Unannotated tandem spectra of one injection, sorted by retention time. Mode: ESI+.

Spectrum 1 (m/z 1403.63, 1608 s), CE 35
strong (>30%): 1275.60 1385.71
medium (5-30%): 1200.50 958.42 833.50 961.55 1257.33
weak (<5%): 962.46 1090.67 1172.65

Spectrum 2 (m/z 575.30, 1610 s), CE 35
strong (>30%): 557.31
medium (5-30%): 556.36 539.01 204.21 315.18 446.30
weak (<5%): 542.92 540.16 565.78

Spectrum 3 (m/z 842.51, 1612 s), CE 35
strong (>30%): 824.62 798.51 436.09
medium (5-30%): 535.14 812.50 553.29 823.98 454.21 825.60 571.37 272.35 472.39 255.07 780.49 352.97 385.24 368.31 806.57 672.54 320.01 800.53 422.21 440.08 805.77 508.20 323.15 282.21 807.62

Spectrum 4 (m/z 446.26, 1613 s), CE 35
strong (>30%): 427.34 428.28 204.11
medium (5-30%): 186.05 367.24 409.47 410.34 411.36 429.16
weak (<5%): 315.19 333.15

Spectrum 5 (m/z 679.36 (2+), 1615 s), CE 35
strong (>30%): 671.08 670.47
medium (5-30%): 662.17 364.77 661.36 469.23 457.88 728.45 660.67 612.28 471.11 649.11
weak (<5%): 642.96 658.89 669.24 468.21

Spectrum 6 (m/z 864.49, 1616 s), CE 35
strong (>30%): 846.57 708.46 804.52
medium (5-30%): 845.84 820.51 847.46 828.55 802.37 803.42 749.79 827.73
weak (<5%): 664.46 786.46 834.55

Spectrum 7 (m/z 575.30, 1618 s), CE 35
strong (>30%): 557.43 556.83
medium (5-30%): 558.35 539.13 204.07 315.19 446.19 333.20 460.96
weak (<5%): 542.85 540.24 554.89

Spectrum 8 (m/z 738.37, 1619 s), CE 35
strong (>30%): 720.44 719.79 729.00 721.22 527.14 446.35
medium (5-30%): 722.63 701.82 719.19 623.88 293.11 707.27 728.16 715.90 708.18 711.06 714.65 718.23 315.18 535.24 647.16 713.75 601.85 705.19 694.46 702.53 406.10 692.08

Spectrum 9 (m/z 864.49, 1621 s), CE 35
strong (>30%): 846.52 708.56 804.56
medium (5-30%): 820.53 845.80 803.83 802.51 847.45 834.49 844.67 819.86 828.72 828.08 690.58 749.74
weak (<5%): 664.34 410.29

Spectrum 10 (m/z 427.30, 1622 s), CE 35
strong (>30%): 409.29
medium (5-30%): 367.29
weak (<5%): 383.13 410.16

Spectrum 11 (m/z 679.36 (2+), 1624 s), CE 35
strong (>30%): 670.86
medium (5-30%): 661.13 662.11 364.81 469.12 457.79 728.54
weak (<5%): 612.38 649.10

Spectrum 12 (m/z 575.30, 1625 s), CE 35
strong (>30%): 557.38
medium (5-30%): 539.11 204.08
weak (<5%): 315.27 460.88 554.89

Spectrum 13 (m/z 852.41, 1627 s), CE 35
strong (>30%): 833.88 835.52 834.64 792.38 833.08
medium (5-30%): 791.44 762.31 738.43 446.30 822.27 815.30 816.04 831.99 805.69 737.61 787.55 407.22 761.22 798.34 817.36 649.28 821.04 807.81 813.56 808.64 824.25 631.44 807.12

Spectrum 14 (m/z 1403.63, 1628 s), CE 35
strong (>30%): 1275.50 1385.61
medium (5-30%): 1200.54 958.54 1386.54 1257.56 962.46 961.38 833.45 1384.54 1367.63
weak (<5%): 1090.67 1072.45

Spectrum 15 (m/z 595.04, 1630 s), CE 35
strong (>30%): 576.98 418.00 578.09 266.12 475.06
medium (5-30%): 352.10 576.07 558.89 513.04 560.21 585.26 564.33 386.16 575.07 472.17 265.24 585.93 480.99 377.21 383.85 488.19 567.42 548.92 551.17 493.60 535.44 594.69 563.03

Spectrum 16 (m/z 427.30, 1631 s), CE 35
strong (>30%): 409.37
medium (5-30%): 408.72 367.21
weak (<5%): 383.14 384.17

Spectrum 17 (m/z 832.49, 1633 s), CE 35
strong (>30%): 814.51 813.61
medium (5-30%): 802.53 815.44 796.16 717.87 812.83 822.49 787.75 532.25 796.97 785.66 786.64 718.86 788.91 772.86 795.26 631.52 742.27 798.26 799.70 794.02 772.03 811.79 703.59
weak (<5%): 702.87 757.85 784.52

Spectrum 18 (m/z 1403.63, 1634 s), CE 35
strong (>30%): 1275.55
medium (5-30%): 1385.69 1200.49 1384.86 961.56 958.50 1090.50 833.39
weak (<5%): 1257.58

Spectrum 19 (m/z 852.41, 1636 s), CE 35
strong (>30%): 834.42 835.46 833.71 792.30
medium (5-30%): 833.08 815.77 822.18 737.61 762.35 791.15 738.31 821.33 806.99 774.37 831.87 813.75 788.61 816.46 811.85 407.21 805.92 817.46 807.71 808.45 824.14 830.24 706.38 575.30

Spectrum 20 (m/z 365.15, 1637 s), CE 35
strong (>30%): 347.04 348.08 202.17
medium (5-30%): 337.02 320.14 346.33 321.06 136.08 356.15 319.16 364.92 345.06 323.94 329.06 293.14
weak (<5%): 322.12 235.27 307.05 278.12 251.10 343.78

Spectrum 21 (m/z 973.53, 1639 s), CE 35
strong (>30%): 731.48 956.58 955.65
medium (5-30%): 954.79 402.35 714.60 713.56 937.76 943.63 554.29 937.08
weak (<5%): 938.55 572.25 601.31 441.16

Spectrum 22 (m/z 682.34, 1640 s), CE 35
strong (>30%): 664.43 652.43
medium (5-30%): 482.24 663.79 625.36 634.39 395.24 646.29 510.26 595.43 622.36 607.31 665.41 492.06
weak (<5%): 617.33 464.19 440.31 673.21 528.41 577.37 653.42

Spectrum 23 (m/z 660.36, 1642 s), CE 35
strong (>30%): 488.16 642.01 470.31 452.15
medium (5-30%): 630.30 460.22 643.25 650.97 469.67 623.91 339.04 442.28 434.02 545.98
weak (<5%): 424.00 639.96 621.81

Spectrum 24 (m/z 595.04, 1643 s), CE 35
strong (>30%): 577.11 418.01 266.08 578.09 576.39 352.11 475.03
medium (5-30%): 558.99 575.42 513.19 585.44 560.08 231.97 265.03 586.21 386.15 500.96 567.25 564.11 549.24 472.06 565.20 548.40 488.17 574.47 498.23 550.32 535.18

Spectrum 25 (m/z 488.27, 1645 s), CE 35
strong (>30%): 470.19 452.10
medium (5-30%): 288.21 469.48 471.18 270.19 443.70 460.16 479.08 383.15
weak (<5%): 441.74 435.22 394.13

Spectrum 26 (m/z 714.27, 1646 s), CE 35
strong (>30%): 696.35 684.37 683.51 649.60
medium (5-30%): 695.18 705.00 678.08 666.29 653.25 654.33 704.28 665.18 650.58 599.94 682.69 677.12 670.15
weak (<5%): 699.05 693.79

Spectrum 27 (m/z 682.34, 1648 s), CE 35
strong (>30%): 664.35 652.39
medium (5-30%): 482.31 625.32 634.37 646.31 395.34 510.20 622.26 595.25
weak (<5%): 492.44 672.76 577.41 464.32 617.34

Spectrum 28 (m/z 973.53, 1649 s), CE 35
strong (>30%): 731.44 956.57 955.63
medium (5-30%): 954.75 937.57 402.39 714.55 938.51 936.78 554.23 943.19 713.29 858.81 572.29 926.59 953.24 943.87
weak (<5%): 618.44

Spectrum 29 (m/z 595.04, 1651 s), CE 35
strong (>30%): 576.85 418.01 578.13
medium (5-30%): 265.95 559.15 352.08 475.20 585.38 513.23 565.36 575.01 548.65 586.34 481.16 232.08 551.23 550.32 472.14 560.27 564.30 563.23 558.17 480.43 458.91 503.27
weak (<5%): 508.82 567.26 566.35

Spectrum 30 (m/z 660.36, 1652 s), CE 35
strong (>30%): 488.14 642.09 470.20 630.41 452.20
medium (5-30%): 643.00 545.94 650.82 338.81 451.58 460.41 623.94 641.34 624.79 639.89 615.95 567.03 434.14 629.27 622.06 614.20 640.72 616.99 595.54 599.66 623.27 565.69 569.19

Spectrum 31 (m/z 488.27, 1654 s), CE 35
strong (>30%): 470.20 452.21
medium (5-30%): 288.12 469.43 471.11 460.19 443.43 444.53 479.26 442.11 458.22 203.00
weak (<5%): 270.16 478.43 394.99 451.49

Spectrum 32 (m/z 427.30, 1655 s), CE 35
strong (>30%): 409.24
medium (5-30%): 367.25

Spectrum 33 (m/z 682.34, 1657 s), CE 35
strong (>30%): 664.43 652.38
medium (5-30%): 663.81 482.32 625.30 634.35 646.12 395.30 673.23 510.39 622.41 464.34 595.35 528.49 492.25
weak (<5%): 440.14 638.52 577.35

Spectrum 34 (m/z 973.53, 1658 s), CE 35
strong (>30%): 731.48 955.59 956.59
medium (5-30%): 954.68 402.29 936.64 937.56 714.49 943.24 858.88 572.39 928.64 938.50 918.78
weak (<5%): 554.15 713.54 926.59

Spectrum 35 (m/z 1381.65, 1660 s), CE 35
strong (>30%): 1354.11 1363.57
medium (5-30%): 1362.49 1241.46 939.34 1187.08 1068.36 1364.72 1178.49 1295.16 1143.38 1345.66 1337.58 1353.33 738.30 1049.45 919.24 1235.34 1295.87 1346.56 790.39 1031.39 918.33 789.40 1327.91 1161.56 1344.89 901.35

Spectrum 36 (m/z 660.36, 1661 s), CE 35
strong (>30%): 642.33 488.20 452.28 641.59 470.33 630.30
medium (5-30%): 643.16 640.41 624.18 651.18 460.28 469.65 565.66 629.18 615.94 622.14 637.82 546.02 650.46 616.99 442.22 632.10 545.35 433.90 383.05 338.75 639.39 623.43

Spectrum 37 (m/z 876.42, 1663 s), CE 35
strong (>30%): 859.46 858.63 857.60
medium (5-30%): 403.33 816.39 761.98 615.31 840.07 854.81 598.38 856.09 853.60 832.46 841.84 845.54 831.35 846.55
weak (<5%): 841.14

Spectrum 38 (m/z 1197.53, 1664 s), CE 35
strong (>30%): 1179.51
medium (5-30%): 1180.69 610.26 734.32 605.23 1150.29 709.50 939.56 1161.36 1178.34 1162.47 1068.59 976.23 847.32 830.45
weak (<5%): 1148.23 977.37

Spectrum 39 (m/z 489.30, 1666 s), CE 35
strong (>30%): 471.27 248.12 454.38 230.15
medium (5-30%): 343.24 242.19 470.24 453.31 436.24 326.20 472.29 212.05 225.06 359.22 342.63 358.27 452.26
weak (<5%): 325.40 401.13 376.26 288.17 213.00

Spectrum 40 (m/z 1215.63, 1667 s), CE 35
strong (>30%): 1197.59
medium (5-30%): 709.30 1198.62 1180.62 610.24 1179.73 1069.66 489.35
weak (<5%): 941.55 822.43 1086.67 1051.35 830.50 588.39

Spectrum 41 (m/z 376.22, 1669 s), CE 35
strong (>30%): 358.18 359.18
medium (5-30%): 340.17

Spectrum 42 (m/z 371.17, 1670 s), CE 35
strong (>30%): 354.10 353.15 243.01
medium (5-30%): 337.18 208.03 336.24 352.33 257.12 225.20 240.04 239.09 131.99 226.18 258.10
weak (<5%): 215.23

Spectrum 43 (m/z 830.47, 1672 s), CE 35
strong (>30%): 812.23 813.41 342.20
medium (5-30%): 489.26 795.46 588.42 455.29 684.36 359.28 667.38 807.59 358.16 583.31 649.36 798.78 666.32 794.40 376.14 325.15 716.24 808.57 810.83 810.01 243.22
weak (<5%): 793.56 341.31 790.07 799.70

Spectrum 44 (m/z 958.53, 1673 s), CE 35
strong (>30%): 941.55 940.71
medium (5-30%): 939.93 923.57
weak (<5%): 922.54 924.57

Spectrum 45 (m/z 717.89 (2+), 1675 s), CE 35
strong (>30%): 700.60 923.46 680.45 709.59 1165.62 696.13 708.77 755.46 699.53 512.34
medium (5-30%): 996.65 924.52 653.06 868.60 1166.65 1052.48 681.45 567.37 1260.74 698.87 253.12 1097.62 687.21 1053.58 756.50 1232.69 809.40 1261.70

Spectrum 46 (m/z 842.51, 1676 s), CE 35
strong (>30%): 824.61 823.85 798.50 436.07
medium (5-30%): 535.28 553.38 812.61 825.50 822.93 454.14 756.41 805.75 571.32 272.17 807.46 806.56 472.34 255.17 780.59 353.05 820.06 728.20 821.99 422.06 796.30 797.35 672.67 482.35

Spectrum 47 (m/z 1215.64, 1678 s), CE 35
strong (>30%): 1197.58
medium (5-30%): 709.39 1198.67 1180.66 1069.63 610.40 1179.68 1051.57
weak (<5%): 489.37 823.50 1052.64

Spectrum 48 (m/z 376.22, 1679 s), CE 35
strong (>30%): 358.22 359.20
medium (5-30%): 357.52 340.28

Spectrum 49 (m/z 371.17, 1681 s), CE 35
strong (>30%): 353.14 354.11
medium (5-30%): 243.07 225.13 337.18 336.26 352.27 208.04 242.39 257.09 240.02 342.18 258.07 239.13 215.09
weak (<5%): 343.07 335.18

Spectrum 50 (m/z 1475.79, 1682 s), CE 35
strong (>30%): 1457.87 1458.84 1457.12
medium (5-30%): 1440.75 1086.51 1100.61 830.45 1430.58 1329.68 1069.62 1083.22 987.59 970.44 1065.76 1211.53 716.34 1215.68 1329.01 1228.47 1194.60 870.88 806.01 871.58 953.38 1439.36 1441.71 777.44 1431.70

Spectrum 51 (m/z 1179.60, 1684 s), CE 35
strong (>30%): 887.59 758.53 1161.55 1135.65 1162.59
medium (5-30%): 1144.60 869.57 1143.70 422.29 645.39 535.29 1117.67 689.21 930.36
weak (<5%): 776.24 663.40 1137.63 517.30 618.23 628.42 714.51 404.21 575.96 1016.42 740.51

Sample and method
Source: Homo sapiens
MS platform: Thermo LTQ XL
Study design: In-gel proteomic characterization of pooled exercise-induced sweat to deepen coverage of the sweat protein content. Pooled sweat was separated on two SDS-PAGE gels with different loading (peptide-based vs protein-based), and gel slices were analysed.
Fraction: gel slice 2
Treatment: exercise on treadmill
Method: gel loaded with 175ug_Peptide
Material: sweat
Run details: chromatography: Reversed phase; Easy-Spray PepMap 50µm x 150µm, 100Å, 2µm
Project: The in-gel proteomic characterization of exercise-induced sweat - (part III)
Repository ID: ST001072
